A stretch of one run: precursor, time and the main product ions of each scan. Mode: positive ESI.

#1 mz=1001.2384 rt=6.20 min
841.546 / 73
806.539 / 114
805.542 / 220
805.074 / 253
804.568 / 184
796.566 / 126
796.067 / 183
795.558 / 192
787.546 / 96
787.058 / 113
786.556 / 125
778.556 / 77
777.551 / 108
769.051 / 103
612.429 / 147
611.930 / 284
611.430 / 440
599.412 / 97
590.414 / 144
415.283 / 234
358.281 / 324
357.281 / 1000

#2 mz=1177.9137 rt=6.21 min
787.601 / 29
786.595 / 98
785.593 / 199
768.589 / 10
767.586 / 17
750.574 / 20
749.574 / 37
394.305 / 20
393.301 / 74
377.297 / 14
376.294 / 96
375.290 / 354
359.287 / 33
358.283 / 275
357.280 / 1000
339.270 / 17

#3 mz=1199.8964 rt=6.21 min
809.580 / 40
808.579 / 138
807.574 / 294
805.537 / 11
804.568 / 12
612.431 / 19
611.930 / 42
611.429 / 69
434.297 / 54
433.293 / 203
417.290 / 34
416.286 / 243
415.283 / 1000
358.282 / 20
357.280 / 74

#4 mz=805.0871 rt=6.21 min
788.521 / 18
787.520 / 32
434.297 / 41
433.293 / 229
417.290 / 26
416.286 / 198
415.283 / 1000
375.292 / 20
359.287 / 13
358.283 / 97
357.280 / 355

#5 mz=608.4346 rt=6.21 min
468.273 / 20
467.271 / 45
450.261 / 81
449.258 / 279
432.247 / 17
431.250 / 84
416.286 / 14
415.282 / 47
375.292 / 14
359.288 / 35
358.282 / 238
357.280 / 1000
355.264 / 13
339.270 / 32
321.263 / 15
275.202 / 34
221.154 / 19
195.138 / 20
189.166 / 15
181.124 / 16
175.148 / 17
135.117 / 17

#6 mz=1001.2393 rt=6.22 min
807.575 / 123
806.529 / 104
806.072 / 110
805.543 / 242
805.068 / 328
804.567 / 238
796.570 / 117
796.065 / 191
795.562 / 159
787.055 / 161
786.556 / 114
778.547 / 138
777.552 / 179
612.429 / 203
611.928 / 536
611.425 / 475
599.409 / 150
590.916 / 130
590.409 / 126
415.285 / 232
358.282 / 247
357.280 / 1000

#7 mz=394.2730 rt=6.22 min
358.281 / 72
357.279 / 1000
275.205 / 137
247.164 / 74
243.210 / 69
215.179 / 128
209.153 / 72
207.139 / 48
193.125 / 58
181.122 / 104
177.131 / 104
175.148 / 130
161.133 / 128
149.134 / 98
148.124 / 54
135.116 / 81
133.101 / 133
123.043 / 54
121.103 / 73
109.101 / 53
107.085 / 66
95.085 / 72

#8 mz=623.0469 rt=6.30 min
558.017 / 352
541.008 / 175
540.006 / 1000
477.991 / 420
475.994 / 219
457.988 / 72
455.988 / 165
415.974 / 117
413.978 / 90
395.972 / 45
393.971 / 179
351.960 / 70
331.955 / 78
289.943 / 48

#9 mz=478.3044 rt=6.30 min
449.257 / 110
431.247 / 32
413.242 / 31
400.053 / 18
339.273 / 21
307.282 / 200
306.279 / 1000
306.229 / 27
280.855 / 20
236.936 / 21

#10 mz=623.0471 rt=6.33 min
559.020 / 45
558.017 / 289
541.011 / 105
540.006 / 1000
477.991 / 366
475.995 / 184
457.983 / 49
455.990 / 178
415.972 / 126
413.977 / 108
395.965 / 50
393.971 / 213
353.954 / 46
351.959 / 55
331.954 / 117
291.939 / 45
289.941 / 58

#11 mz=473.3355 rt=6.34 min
471.310 / 189
448.254 / 146
447.248 / 381
430.235 / 97
429.232 / 234
306.282 / 1000

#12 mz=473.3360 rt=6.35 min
471.307 / 58
454.348 / 55
453.344 / 82
449.249 / 44
448.239 / 191
447.244 / 1000
430.232 / 65
429.232 / 449
413.270 / 38
411.224 / 61
306.280 / 185
290.236 / 33
164.029 / 47
80.948 / 50

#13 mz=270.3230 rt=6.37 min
186.223 / 1000
184.207 / 95
102.128 / 185
58.037 / 84

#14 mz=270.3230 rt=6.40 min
187.228 / 114
186.223 / 1000
185.208 / 34
184.206 / 77
180.924 / 32
160.922 / 33
102.129 / 105
85.101 / 42
81.073 / 39

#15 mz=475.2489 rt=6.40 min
473.325 / 689
473.262 / 50
449.244 / 65
448.243 / 382
447.246 / 1000
430.235 / 159
429.232 / 359
424.858 / 53
413.241 / 61
411.221 / 73
307.271 / 52
306.279 / 83
219.134 / 49

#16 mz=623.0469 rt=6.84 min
559.022 / 41
558.017 / 337
541.008 / 103
540.007 / 1000
478.988 / 50
477.989 / 371
475.996 / 193
457.985 / 57
455.991 / 88
415.972 / 126
413.977 / 121
393.973 / 128
351.963 / 76
331.955 / 67
289.944 / 58

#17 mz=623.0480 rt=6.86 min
559.020 / 63
558.018 / 282
541.006 / 96
540.007 / 1000
477.990 / 365
475.992 / 194
457.983 / 47
455.986 / 212
415.973 / 105
413.977 / 97
393.970 / 176
353.958 / 53
351.960 / 51
331.955 / 129
289.945 / 81

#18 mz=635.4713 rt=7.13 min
374.226 / 135
373.221 / 76
356.218 / 75
355.216 / 1000
338.211 / 67
337.207 / 497
177.013 / 39
102.070 / 39

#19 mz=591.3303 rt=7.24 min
525.192 / 47
467.242 / 78
466.236 / 89
461.170 / 50
303.173 / 150
302.161 / 172
301.155 / 1000
300.138 / 80
299.142 / 213
180.103 / 480
155.010 / 51

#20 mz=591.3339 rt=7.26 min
467.240 / 73
303.169 / 218
302.160 / 104
301.157 / 1000
181.106 / 43
180.103 / 317

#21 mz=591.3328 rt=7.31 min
467.231 / 38
466.235 / 58
304.177 / 32
303.168 / 236
302.159 / 174
301.156 / 1000
299.135 / 60
181.105 / 43
180.103 / 342
120.081 / 28
90.978 / 22

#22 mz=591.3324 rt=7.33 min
467.237 / 42
466.235 / 149
304.173 / 43
303.171 / 190
302.157 / 219
301.156 / 1000
300.145 / 30
299.141 / 26
273.163 / 15
181.106 / 53
180.102 / 347
124.075 / 24
80.946 / 16

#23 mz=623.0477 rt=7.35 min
558.019 / 337
541.009 / 90
540.005 / 1000
477.990 / 401
475.995 / 209
457.989 / 49
455.987 / 121
415.974 / 132
413.979 / 169
393.971 / 195
351.962 / 73
331.954 / 91
290.928 / 53
289.946 / 47

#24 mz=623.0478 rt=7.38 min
558.018 / 312
541.007 / 120
540.006 / 1000
477.990 / 369
475.996 / 163
457.981 / 52
455.990 / 154
415.974 / 83
413.979 / 102
393.972 / 224
351.960 / 76
331.955 / 113
291.936 / 51
290.929 / 54
289.945 / 62

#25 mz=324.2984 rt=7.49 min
306.278 / 289
137.133 / 93
133.102 / 140
123.118 / 122
121.100 / 91
119.086 / 126
109.102 / 419
107.088 / 181
106.074 / 76
105.072 / 339
98.060 / 141
96.090 / 105
95.086 / 1000
93.069 / 246
91.054 / 157
83.087 / 76
81.071 / 967
79.055 / 492
77.040 / 87
69.071 / 151
67.055 / 641
62.060 / 250

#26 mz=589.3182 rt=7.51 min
464.223 / 92
416.715 / 55
403.219 / 58
339.227 / 64
321.208 / 57
303.174 / 315
300.144 / 180
299.139 / 1000
269.135 / 71
180.101 / 416
162.117 / 55

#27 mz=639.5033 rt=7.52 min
379.236 / 11
377.249 / 16
376.246 / 89
375.243 / 476
359.239 / 30
358.234 / 220
357.232 / 1000
345.238 / 10
341.223 / 12
340.224 / 131
339.221 / 688
322.210 / 10
321.211 / 99

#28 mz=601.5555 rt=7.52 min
284.268 / 173
283.264 / 844
266.257 / 201
265.254 / 1000
248.246 / 123
247.242 / 632
227.202 / 101
213.187 / 98
209.192 / 106
191.181 / 108
185.154 / 134
181.158 / 140
177.165 / 125
171.139 / 119
167.143 / 129
163.149 / 114
153.129 / 131
149.133 / 134
139.112 / 183
135.118 / 120
125.097 / 142
97.102 / 121

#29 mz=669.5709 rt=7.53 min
357.231 / 12
348.280 / 37
347.275 / 216
346.273 / 1000
345.239 / 165

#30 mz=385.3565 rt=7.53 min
358.236 / 62
357.236 / 222
345.239 / 49
343.208 / 42
342.231 / 43
341.220 / 42
340.222 / 116
339.221 / 1000
322.214 / 55
321.211 / 271
215.182 / 50
203.183 / 60
187.074 / 56
159.120 / 34
149.135 / 37
147.118 / 54
133.100 / 65
121.101 / 82
119.088 / 43
109.102 / 53
95.084 / 66
83.086 / 55

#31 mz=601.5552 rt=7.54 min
284.268 / 226
283.264 / 810
266.258 / 211
265.254 / 1000
248.247 / 133
247.243 / 631
213.187 / 91
209.191 / 89
195.176 / 85
185.155 / 119
181.160 / 130
177.165 / 97
167.143 / 118
163.150 / 105
157.123 / 104
153.129 / 119
149.134 / 132
139.112 / 128
135.118 / 133
125.096 / 99
111.118 / 88
85.102 / 87

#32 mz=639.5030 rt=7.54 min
377.246 / 12
376.247 / 96
375.243 / 444
361.225 / 18
359.235 / 39
358.236 / 184
357.232 / 1000
345.240 / 19
343.218 / 11
341.231 / 11
340.225 / 124
339.221 / 706
322.215 / 23
321.211 / 96

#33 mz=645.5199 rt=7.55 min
643.486 / 11
642.502 / 21
625.493 / 22
607.489 / 10
379.236 / 36
375.237 / 13
365.226 / 10
361.224 / 63
360.237 / 11
358.241 / 26
357.238 / 10
348.278 / 19
347.274 / 117
347.206 / 14
346.273 / 766
345.239 / 1000
343.215 / 52
339.218 / 11
323.149 / 15
322.212 / 12
265.254 / 24
181.083 / 11

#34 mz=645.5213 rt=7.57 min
643.496 / 24
625.495 / 30
607.486 / 23
379.236 / 29
376.248 / 13
361.224 / 76
360.230 / 16
357.233 / 41
347.278 / 33
347.243 / 27
346.267 / 169
346.242 / 125
345.239 / 1000
343.213 / 30
343.175 / 14
342.223 / 16
341.227 / 20
340.227 / 34
323.147 / 21
247.239 / 15
149.131 / 14
111.116 / 15

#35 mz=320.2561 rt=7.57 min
279.162 / 581
245.106 / 597
121.104 / 613
97.104 / 1000
97.068 / 597
84.959 / 516
83.086 / 661
81.070 / 541

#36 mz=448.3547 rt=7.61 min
167.093 / 38
166.086 / 393
149.061 / 44
121.102 / 46
121.084 / 119
120.082 / 1000
109.101 / 47
109.069 / 35
103.055 / 88
80.951 / 33

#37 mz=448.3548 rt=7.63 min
339.222 / 40
261.040 / 41
166.087 / 479
131.052 / 75
121.085 / 170
120.082 / 1000
107.055 / 37
102.051 / 55
93.071 / 43
81.069 / 45

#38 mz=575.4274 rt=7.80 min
392.873 / 1000
381.093 / 939
267.922 / 879

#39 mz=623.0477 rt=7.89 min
558.016 / 251
541.006 / 69
540.006 / 1000
478.985 / 50
477.990 / 362
475.994 / 193
457.984 / 66
455.988 / 123
415.973 / 132
413.977 / 77
395.968 / 49
393.972 / 141
353.956 / 50
351.960 / 66
331.951 / 84
291.943 / 43
289.943 / 46

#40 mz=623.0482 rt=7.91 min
558.020 / 329
541.010 / 137
540.006 / 1000
477.990 / 349
475.991 / 166
457.982 / 48
455.987 / 156
415.972 / 93
413.979 / 126
395.965 / 48
393.971 / 201
331.954 / 98
291.940 / 47
289.943 / 67

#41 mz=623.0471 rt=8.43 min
558.015 / 357
541.010 / 116
540.007 / 1000
478.976 / 47
477.989 / 311
475.993 / 145
457.984 / 50
455.987 / 193
415.973 / 149
413.975 / 122
395.966 / 58
393.971 / 210
351.959 / 50
331.956 / 111
291.936 / 48

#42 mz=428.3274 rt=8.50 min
167.092 / 49
166.086 / 236
149.065 / 31
131.052 / 48
121.086 / 109
120.082 / 1000
109.099 / 17
105.070 / 21
103.055 / 41
95.088 / 17
93.071 / 35
90.976 / 45
83.086 / 23
67.055 / 39

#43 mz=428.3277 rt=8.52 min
426.297 / 38
293.138 / 34
167.090 / 39
166.087 / 333
121.086 / 261
120.082 / 1000
107.051 / 49
103.056 / 79
95.089 / 40
90.976 / 49

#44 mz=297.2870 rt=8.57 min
163.149 / 140
149.132 / 279
135.117 / 605
125.096 / 115
121.102 / 716
111.117 / 126
111.081 / 205
109.102 / 321
107.086 / 946
97.102 / 421
97.066 / 626
95.086 / 913
93.071 / 1000
91.055 / 322
83.086 / 933
83.050 / 194
81.071 / 832
79.055 / 817
77.039 / 173
71.086 / 112
69.071 / 785
67.055 / 324

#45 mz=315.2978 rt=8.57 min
247.240 / 193
163.151 / 199
149.134 / 239
136.121 / 107
135.117 / 552
125.097 / 199
123.117 / 122
121.102 / 534
111.117 / 139
109.102 / 314
107.086 / 400
105.071 / 127
97.103 / 478
97.064 / 363
95.086 / 500
93.071 / 1000
83.087 / 332
83.051 / 137
81.071 / 381
79.055 / 360
69.071 / 665
67.055 / 238

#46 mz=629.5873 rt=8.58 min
337.209 / 40
298.284 / 180
297.279 / 1000
266.257 / 104
265.254 / 601
248.247 / 80
247.244 / 373
191.180 / 42
181.160 / 42
177.165 / 38
165.165 / 32
163.150 / 34
153.129 / 42
149.133 / 69
139.112 / 33
135.118 / 68
125.097 / 47
121.102 / 64
111.118 / 42
97.102 / 41
95.086 / 55
83.086 / 36

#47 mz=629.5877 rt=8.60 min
337.203 / 52
298.282 / 171
297.280 / 1000
266.257 / 126
265.253 / 648
248.246 / 56
247.244 / 400
191.180 / 38
177.166 / 30
165.165 / 41
163.148 / 58
153.129 / 33
149.133 / 99
135.117 / 105
125.098 / 32
123.117 / 34
121.102 / 39
111.117 / 43
111.080 / 30
109.102 / 30
97.102 / 44
95.086 / 41

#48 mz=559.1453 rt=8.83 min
269.875 / 891
226.045 / 795
225.067 / 946
80.950 / 1000

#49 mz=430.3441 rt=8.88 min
166.087 / 269
165.090 / 47
121.085 / 236
120.081 / 1000
90.978 / 49

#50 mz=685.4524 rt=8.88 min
341.165 / 905
299.125 / 1000

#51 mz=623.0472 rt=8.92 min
559.019 / 48
558.018 / 361
541.008 / 123
540.007 / 1000
477.991 / 372
475.994 / 213
457.985 / 57
455.988 / 199
416.964 / 43
415.976 / 137
413.980 / 140
393.970 / 175
351.960 / 46
331.956 / 76
289.944 / 55

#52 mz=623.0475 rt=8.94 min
558.017 / 351
541.012 / 131
540.006 / 1000
478.991 / 53
477.991 / 392
475.992 / 185
457.991 / 47
455.987 / 174
416.959 / 46
415.970 / 145
413.981 / 146
393.971 / 195
391.976 / 46
351.959 / 67
331.954 / 72

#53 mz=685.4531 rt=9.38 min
355.260 / 1000
353.249 / 419
284.813 / 341
184.890 / 365

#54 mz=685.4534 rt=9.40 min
433.054 / 895
355.277 / 895
350.805 / 1000
286.816 / 855
245.158 / 961
135.083 / 763

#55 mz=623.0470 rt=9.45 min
558.017 / 362
541.007 / 128
540.006 / 1000
478.982 / 61
477.990 / 345
475.996 / 174
457.983 / 48
455.988 / 175
415.972 / 119
413.979 / 142
393.972 / 175
373.969 / 51
351.959 / 81
331.955 / 98

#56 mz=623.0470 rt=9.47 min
558.017 / 267
541.010 / 135
540.007 / 1000
477.990 / 366
475.994 / 153
457.985 / 43
455.991 / 123
415.971 / 96
413.978 / 101
393.972 / 181
351.962 / 84
331.955 / 74

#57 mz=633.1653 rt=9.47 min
631.468 / 773
431.084 / 804
357.070 / 959
356.064 / 629
325.130 / 670
299.059 / 629
224.066 / 691
223.065 / 1000

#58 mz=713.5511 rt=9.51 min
431.275 / 315
414.274 / 540
413.275 / 1000
237.109 / 268
184.889 / 409

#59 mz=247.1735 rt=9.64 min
148.088 / 383
125.091 / 110
124.088 / 1000
107.061 / 124
83.063 / 45
66.031 / 42

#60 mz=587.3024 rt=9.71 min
585.534 / 37
558.007 / 35
302.156 / 210
301.156 / 1000
301.064 / 37
300.133 / 56
299.138 / 311
289.154 / 35
80.950 / 47

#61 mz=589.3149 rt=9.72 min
587.392 / 32
586.027 / 29
303.168 / 30
302.160 / 206
301.157 / 1000
299.137 / 222
289.154 / 38
216.924 / 34
184.892 / 55
158.963 / 36

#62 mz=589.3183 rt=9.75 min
587.559 / 44
587.460 / 59
346.794 / 51
302.159 / 161
301.155 / 1000
299.145 / 177
184.887 / 73
80.948 / 108

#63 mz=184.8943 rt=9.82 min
148.963 / 111
143.962 / 80
128.964 / 81
128.929 / 51
126.968 / 334
120.948 / 65
118.967 / 70
117.980 / 57
116.972 / 1000
115.965 / 86
114.956 / 182
112.953 / 74
100.958 / 53
98.963 / 180
96.940 / 68
57.935 / 88

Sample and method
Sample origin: Homo sapiens
Mass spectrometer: maXis
Preparation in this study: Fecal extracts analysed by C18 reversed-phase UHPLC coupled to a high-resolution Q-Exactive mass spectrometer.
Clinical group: Crohn's disease
Material: feces
Study: IBD Severity Part 2 Human Samples
Keywords: Human, IBD, Fecal, Serum
Accession: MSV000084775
